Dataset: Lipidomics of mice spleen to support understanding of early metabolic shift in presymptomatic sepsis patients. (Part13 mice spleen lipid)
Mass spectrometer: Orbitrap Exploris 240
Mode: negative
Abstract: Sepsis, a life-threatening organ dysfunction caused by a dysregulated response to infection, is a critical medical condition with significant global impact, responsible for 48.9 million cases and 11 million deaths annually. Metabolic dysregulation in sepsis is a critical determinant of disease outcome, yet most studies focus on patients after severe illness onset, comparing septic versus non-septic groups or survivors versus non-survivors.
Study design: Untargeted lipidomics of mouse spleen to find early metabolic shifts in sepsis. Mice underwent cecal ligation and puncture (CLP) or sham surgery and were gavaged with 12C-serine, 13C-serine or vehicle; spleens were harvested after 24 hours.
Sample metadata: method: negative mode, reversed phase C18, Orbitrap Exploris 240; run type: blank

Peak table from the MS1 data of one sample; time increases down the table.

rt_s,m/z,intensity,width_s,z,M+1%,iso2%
815,593.853,2.6e4,65,-,-,-
815,571.497,2.5e4,30,-,-,-
815,378.858,2.4e4,9,-,-,-
816,265.887,3.5e4,16,-,-,-
816,702.810,3.4e4,18,-,-,-
816,280.905,2.4e4,12,-,-,-
816,231.871,2.3e4,51,-,-,-
816,563.833,2.3e4,20,-,-,-
816,495.221,2.3e4,8,-,-,-
817,244.888,2.2e4,79,-,-,-
817,1241.278,5.7e4,3,1,97,-
817,239.060,4.6e4,5,-,-,-
817,313.078,3.0e4,3,-,-,-
817,489.829,3.0e4,22,-,-,-
817,383.353,2.6e4,22,-,-,-
817,206.979,2.4e4,4,-,-,-
817,657.826,2.4e4,25,-,-,-
817,536.883,2.4e4,9,-,-,-
817,630.809,2.3e4,9,-,-,-
817,410.812,2.3e4,12,-,-,-
818,1163.261,4.6e4,3,-,-,-
818,1192.277,3.8e4,3,-,-,-
818,1278.154,3.8e4,3,-,-,-
818,389.891,2.3e4,15,-,-,-
818,219.862,2.2e4,55,-,-,-
819,238.871,2.7e4,13,-,-,-
819,412.192,2.6e4,5,-,-,-
819,309.895,2.1e4,53,-,-,-
820,692.782,2.6e4,22,-,-,-
820,426.848,2.4e4,8,-,-,-
820,303.913,2.3e4,16,-,-,-
820,458.129,2.2e4,18,-,-,-
820,315.041,2.1e4,10,-,-,-
821,342.051,2.4e4,51,-,-,-
821,589.840,2.4e4,81,-,-,-
822,588.826,2.7e4,11,-,-,-
823,422.230,2.4e4,26,-,-,-
824,732.308,2.3e4,13,-,-,-
824,502.859,2.9e4,26,-,-,-
824,491.830,2.1e4,6,-,-,-
825,339.916,3.3e4,10,-,-,-
825,690.261,2.9e4,17,-,-,-
825,709.562,2.7e4,20,-,-,-
825,523.850,2.2e4,17,-,-,-
826,500.847,2.3e4,41,-,-,-
826,381.858,2.3e4,14,-,-,-
826,379.934,2.2e4,18,-,-,-
827,629.201,3.3e4,7,-,-,-
827,290.873,2.5e4,63,-,-,-
827,723.577,2.4e4,16,-,-,-
827,360.857,2.4e4,21,-,-,-
827,522.195,2.1e4,58,-,-,-
828,222.028,2.2e4,46,-,-,-
828,667.515,2.3e4,32,-,-,-
828,520.837,2.3e4,9,-,-,-
829,327.921,5.8e4,232,-,-,-
829,326.904,2.6e4,45,-,-,-
829,410.812,2.4e4,97,-,-,-
829,264.030,2.2e4,9,-,-,-
830,223.985,2.1e4,8,-,-,-
830,317.892,2.9e4,78,-,-,-
831,208.977,2.3e4,59,-,-,-
832,228.961,2.4e4,20,-,-,-
832,272.959,2.4e4,50,-,-,-
832,738.597,3.5e4,9,-,-,-
833,527.447,2.3e4,11,-,-,-
833,556.811,2.1e4,6,-,-,-
834,313.054,2.9e4,21,-,-,-
835,341.913,3.3e4,77,-,-,-
836,1239.279,3.8e4,3,-,-,-
836,1266.299,3.2e4,3,-,-,-
836,1351.176,3.0e4,3,-,-,-
837,223.028,4.6e4,3,-,-,-
837,1315.296,3.6e4,3,1,95,-
838,328.904,2.1e4,36,-,-,-
838,718.788,2.2e4,23,-,-,-
838,280.825,2.1e4,38,-,-,-
841,242.852,2.3e4,20,-,-,-
842,786.774,2.3e4,12,-,-,-
842,447.143,2.2e4,41,-,-,-
842,524.849,2.9e4,44,-,-,-
842,526.853,2.8e4,30,-,-,-
843,654.579,4.7e4,7,1,52,-
843,351.941,2.8e4,75,-,-,-
844,705.576,3.6e4,7,1,52,-
844,322.872,2.4e4,33,-,-,-
844,627.558,4.5e4,10,1,49,40
844,650.567,2.7e4,8,-,-,-
846,702.810,3.1e4,51,-,-,-
846,618.845,2.1e4,9,-,-,-
846,649.514,2.2e4,19,-,-,-
847,303.913,2.3e4,38,-,-,-
847,680.370,2.2e4,15,-,-,-
847,458.864,2.1e4,50,-,-,-
847,582.530,2.1e4,37,-,-,-
849,689.266,2.2e4,44,-,-,-
851,581.526,5.0e4,66,-,-,-
852,724.801,2.8e4,46,-,-,-
852,458.129,2.2e4,9,-,-,-
853,1321.326,5.7e4,3,1,123,-
853,1314.299,2.2e4,3,-,-,-
854,1401.189,5.8e4,3,-,-,-
854,1411.218,4.0e4,3,1,115,-
854,1400.188,3.9e4,3,-,-,-
854,223.029,2.8e4,8,-,-,-
854,520.838,2.1e4,23,-,-,-
855,598.516,2.7e4,48,-,-,-
856,524.849,2.3e4,4,-,-,-
856,688.263,3.7e4,75,-,-,-
856,265.904,2.6e4,10,-,-,-
856,523.851,2.1e4,18,-,-,-
856,656.886,2.1e4,4,-,-,-
857,756.372,3.7e4,5,1,48,101
857,352.853,2.7e4,40,-,-,-
857,786.842,2.3e4,18,-,-,-
858,776.814,2.1e4,32,-,-,-
858,622.535,3.6e4,19,1,46,-
858,541.838,2.5e4,5,-,-,-
860,691.537,3.5e4,54,-,-,-
861,792.789,2.1e4,29,-,-,-
861,581.562,5.6e4,5,1,41,-
861,797.382,3.7e4,3,-,-,-
861,598.553,2.7e4,3,-,-,-
861,563.834,2.5e4,36,-,-,-
861,363.942,2.4e4,15,-,-,-
861,264.030,2.3e4,24,-,-,-
861,894.370,2.3e4,3,-,-,-
861,247.983,2.1e4,50,-,-,-
861,337.205,2.1e4,16,-,-,-
862,765.625,5.7e4,4,1,48,-
862,588.826,3.4e4,19,-,-,-
863,275.906,2.5e4,40,-,-,-
863,220.845,2.4e4,24,-,-,-
863,679.368,3.7e4,48,-,-,-
863,744.627,3.7e4,3,1,54,-
863,754.657,2.7e4,12,-,-,-
863,296.951,2.3e4,4,-,-,-
864,585.822,2.2e4,17,-,-,-
865,657.827,2.8e4,44,-,-,-
867,728.641,3.1e4,5,-,-,-
867,360.857,2.7e4,107,-,-,-
867,506.132,2.2e4,7,-,-,-
867,594.841,2.2e4,17,-,-,-
867,730.310,4.3e4,22,-,-,-
867,1475.205,3.2e4,3,-,-,-
867,223.028,3.0e4,5,-,-,-
867,524.849,2.4e4,22,-,-,-
868,1476.203,5.7e4,3,1,78,71
868,1466.316,5.3e4,3,1,101,71
868,1396.345,4.7e4,3,-,-,-
868,1398.345,4.0e4,3,-,-,-
868,1395.345,3.1e4,3,-,-,-
868,359.974,2.3e4,9,-,-,-
868,325.906,2.3e4,8,-,-,-
869,411.881,2.9e4,11,-,-,-
869,520.838,2.5e4,26,-,-,-
869,627.805,2.4e4,10,-,-,-
869,776.812,2.4e4,7,-,-,-
869,666.060,2.4e4,28,-,-,-
870,320.875,3.2e4,25,-,-,-
870,806.626,2.4e4,9,-,-,-
870,217.850,2.1e4,22,-,-,-
871,273.918,2.8e4,48,-,-,-
871,279.856,2.2e4,6,-,-,-
873,763.576,2.4e4,20,-,-,-
873,624.799,2.1e4,30,-,-,-
874,501.859,2.9e4,36,-,-,-
875,574.848,2.8e4,50,-,-,-
875,426.848,2.2e4,37,-,-,-
875,324.869,2.2e4,13,-,-,-
875,289.938,2.1e4,32,-,-,-
875,732.308,3.3e4,77,-,-,-
877,560.886,3.7e4,145,-,-,-
877,227.967,2.9e4,27,-,-,-
877,632.806,2.2e4,6,-,-,-
877,488.828,2.4e4,61,-,-,-
877,503.881,2.2e4,5,-,-,-
878,326.904,2.7e4,69,-,-,-
878,574.177,2.7e4,24,-,-,-
879,660.825,3.4e4,5,-,-,-
879,738.662,2.8e4,9,-,-,-
879,712.646,3.6e4,5,-,-,-
879,646.856,2.6e4,27,-,-,-
879,605.887,2.2e4,17,-,-,-
881,391.886,2.8e4,18,-,-,-
881,514.164,2.2e4,17,-,-,-
882,223.028,2.7e4,7,-,-,-
882,706.820,2.7e4,24,-,-,-
882,396.890,2.3e4,14,-,-,-
882,742.655,2.2e4,15,-,-,-
883,792.789,2.4e4,13,-,-,-
884,286.922,2.1e4,14,-,-,-
885,359.973,2.3e4,17,-,-,-
886,521.853,2.6e4,24,-,-,-
887,364.939,2.8e4,13,-,-,-
887,705.819,2.4e4,5,-,-,-
887,624.800,2.2e4,5,-,-,-
887,609.558,2.5e4,5,-,-,-
887,525.144,2.4e4,9,-,-,-
887,455.863,2.1e4,46,-,-,-
888,731.313,2.6e4,52,-,-,-
888,733.310,2.3e4,3,-,-,-
889,793.656,5.0e4,5,1,53,-
889,218.934,2.8e4,42,-,-,-
889,284.899,3.3e4,44,-,-,-
889,662.830,2.6e4,15,-,-,-
889,281.950,2.4e4,26,-,-,-
890,396.146,2.5e4,14,-,-,-
890,390.892,2.4e4,9,-,-,-
890,206.966,2.2e4,32,-,-,-
891,556.813,2.1e4,34,-,-,-
891,628.873,3.7e4,64,-,-,-
891,722.416,2.3e4,7,-,-,-
891,696.861,2.1e4,12,-,-,-
892,599.565,5.5e4,3,-,-,-
892,922.401,2.4e4,3,-,-,-
892,728.638,2.3e4,24,-,-,-
892,735.844,2.2e4,10,-,-,-
893,677.581,2.5e4,3,-,-,-
893,342.051,2.4e4,16,-,-,-
893,642.836,2.1e4,68,-,-,-
893,631.820,2.7e4,18,-,-,-
893,618.844,2.2e4,31,-,-,-
894,381.858,2.2e4,15,-,-,-
894,726.661,3.4e4,6,-,-,-
894,672.858,2.4e4,12,-,-,-
894,327.180,2.1e4,9,-,-,-
894,848.812,2.1e4,19,-,-,-
896,756.671,4.4e4,7,1,60,-
896,773.663,2.8e4,5,-,-,-
896,353.200,2.3e4,48,-,-,-
896,535.289,2.7e4,58,-,-,-
897,746.642,3.6e4,6,1,54,-
897,208.977,2.1e4,22,-,-,-
898,721.414,4.6e4,44,-,-,-
898,369.904,2.7e4,24,-,-,-
898,410.162,2.3e4,66,-,-,-
898,776.571,3.5e4,5,-,-,-
899,317.952,2.3e4,7,-,-,-
900,574.177,2.7e4,75,-,-,-
900,396.146,2.3e4,7,-,-,-
900,506.133,2.3e4,8,-,-,-
900,322.872,2.4e4,44,-,-,-
902,254.917,5.2e4,147,-,-,-
902,517.112,2.6e4,105,-,-,-
904,426.848,2.5e4,14,-,-,-
904,290.873,2.5e4,94,-,-,-
904,696.861,2.1e4,27,-,-,-
905,264.934,2.1e4,13,-,-,-
906,740.677,5.9e4,7,-,-,-
907,544.184,2.6e4,88,-,-,-
907,391.898,2.3e4,6,-,-,-
907,706.819,2.2e4,22,-,-,-
907,696.651,2.1e4,11,-,-,-
908,730.648,3.1e4,7,1,47,-
908,741.681,2.8e4,8,-,-,-
908,757.670,2.6e4,14,1,61,-
908,722.416,2.2e4,25,-,-,-
909,770.687,2.4e4,15,-,-,-
909,661.840,2.3e4,21,-,-,-
910,714.843,2.4e4,42,-,-,-
910,831.564,2.2e4,22,-,-,-
911,265.887,3.0e4,38,-,-,-
912,631.820,2.5e4,39,-,-,-
913,591.837,2.3e4,12,-,-,-
914,426.848,2.2e4,31,-,-,-
915,705.821,2.4e4,7,-,-,-
916,730.817,2.2e4,21,-,-,-
916,522.195,2.5e4,18,-,-,-
918,853.446,2.6e4,3,-,-,-
918,771.686,2.1e4,5,-,-,-
919,497.846,2.2e4,35,-,-,-
920,754.693,3.3e4,5,-,-,-
922,784.704,4.4e4,7,-,-,-
922,774.674,3.7e4,14,-,-,-
922,570.843,2.1e4,38,-,-,-
923,652.802,2.5e4,3,-,-,-
924,322.904,3.6e4,78,-,-,-
924,242.852,2.1e4,23,-,-,-
925,324.869,2.3e4,25,-,-,-
926,563.834,2.8e4,9,-,-,-
926,792.790,2.2e4,37,-,-,-
927,657.827,2.6e4,40,-,-,-
927,624.800,2.2e4,17,-,-,-
927,236.929,2.1e4,25,-,-,-
927,529.146,2.1e4,53,-,-,-
928,844.801,2.4e4,22,-,-,-
928,425.865,2.4e4,43,-,-,-
928,724.802,2.8e4,36,-,-,-
929,763.576,3.0e4,53,-,-,-
930,724.682,3.5e4,11,-,-,-
930,506.861,3.0e4,32,-,-,-
930,785.700,3.9e4,12,1,63,-
931,634.891,3.2e4,8,-,-,-
931,369.127,2.5e4,11,-,-,-
931,781.685,2.3e4,7,-,-,-
932,758.680,5.5e4,5,1,31,34
932,836.697,3.2e4,11,-,-,-
933,228.963,2.9e4,12,-,-,-
933,396.146,2.3e4,29,-,-,-
934,463.896,4.6e4,135,-,-,-
934,608.331,2.7e4,20,-,-,-
934,565.833,2.4e4,19,-,-,-
934,624.861,2.1e4,5,-,-,-
935,770.797,2.8e4,50,-,-,-
935,315.965,2.3e4,27,-,-,-
936,273.918,2.2e4,11,-,-,-
936,638.829,2.3e4,7,-,-,-
937,394.175,2.3e4,15,-,-,-
938,730.817,2.8e4,18,-,-,-
938,920.711,2.6e4,5,-,-,-
938,652.801,2.3e4,10,-,-,-
939,492.362,2.9e4,16,-,-,-
939,324.869,2.2e4,16,-,-,-
940,628.873,3.2e4,53,-,-,-
940,729.827,2.2e4,5,-,-,-
940,735.844,3.2e4,8,-,-,-
940,580.866,2.4e4,9,-,-,-
942,305.927,2.6e4,41,-,-,-
942,514.164,2.5e4,12,-,-,-
942,772.798,2.4e4,5,-,-,-
942,446.103,2.3e4,9,-,-,-
943,599.871,4.4e4,8,-,-,-
943,796.800,2.6e4,6,-,-,-
943,704.810,2.3e4,7,-,-,-
943,738.698,2.2e4,7,-,-,-
943,242.176,2.2e4,11,-,-,-
944,782.724,4.3e4,10,1,61,-
944,569.846,3.3e4,44,-,-,-
944,410.934,2.3e4,42,-,-,-
944,799.714,2.1e4,7,-,-,-
944,488.828,3.0e4,36,-,-,-
944,265.904,2.7e4,39,-,-,-
944,812.734,2.7e4,4,-,-,-
945,766.783,2.5e4,29,-,-,-
945,396.891,2.3e4,54,-,-,-
945,426.848,2.1e4,32,-,-,-
946,874.614,2.6e4,22,-,-,-
946,322.872,2.1e4,18,-,-,-
947,711.837,2.7e4,32,-,-,-
947,264.934,2.6e4,67,-,-,-
947,312.875,2.2e4,32,-,-,-
947,638.828,2.1e4,5,-,-,-
948,206.979,2.2e4,14,-,-,-
948,402.885,3.4e4,70,-,-,-
948,615.843,2.4e4,32,-,-,-
948,807.627,2.4e4,7,-,-,-
948,387.876,2.2e4,13,-,-,-
949,588.826,3.5e4,10,-,-,-
949,812.733,2.4e4,5,-,-,-
949,705.821,2.4e4,17,-,-,-
949,666.060,2.2e4,10,-,-,-
949,275.906,3.0e4,11,-,-,-
949,563.834,2.9e4,20,-,-,-
951,383.189,2.5e4,9,-,-,-
951,515.114,2.5e4,18,-,-,-
952,813.731,3.4e4,9,-,-,-
953,752.713,3.9e4,8,-,-,-
953,416.074,3.0e4,26,-,-,-
953,864.727,3.0e4,9,-,-,-
953,742.684,2.8e4,6,-,-,-
953,323.997,2.3e4,5,-,-,-
953,315.877,2.3e4,49,-,-,-
953,773.809,2.2e4,11,-,-,-
953,659.825,2.1e4,35,-,-,-
954,786.711,3.5e4,9,1,59,-
954,769.704,2.5e4,7,-,-,-
954,809.717,2.5e4,8,-,-,-
954,770.797,2.5e4,16,-,-,-
954,326.865,2.4e4,4,-,-,-
954,624.862,2.3e4,33,-,-,-
954,820.701,2.3e4,3,-,-,-
955,946.653,2.4e4,18,-,-,-
956,806.626,4.3e4,26,-,-,-
956,814.733,2.9e4,3,-,-,-
956,352.853,2.2e4,57,-,-,-
957,537.857,2.6e4,13,-,-,-
957,313.054,2.3e4,68,-,-,-
957,642.836,2.3e4,22,-,-,-
957,353.200,2.6e4,15,-,-,-
957,584.814,2.2e4,11,-,-,-
957,475.175,2.2e4,22,-,-,-
957,535.289,2.1e4,17,-,-,-
958,873.610,3.8e4,15,-,-,-
959,250.145,3.0e4,38,-,-,-
959,410.812,2.4e4,24,-,-,-
959,286.922,2.1e4,38,-,-,-
960,652.801,2.3e4,3,-,-,-
961,430.860,2.4e4,36,-,-,-
961,556.814,2.4e4,26,-,-,-
961,576.174,2.2e4,5,-,-,-
963,766.730,2.9e4,9,1,58,-
963,434.862,2.5e4,27,-,-,-
963,396.146,2.4e4,44,-,-,-
963,427.859,2.2e4,13,-,-,-
963,682.818,2.2e4,11,-,-,-
963,544.184,2.6e4,10,-,-,-
964,838.784,2.6e4,18,-,-,-
965,633.821,2.4e4,17,-,-,-
965,416.846,2.3e4,12,-,-,-
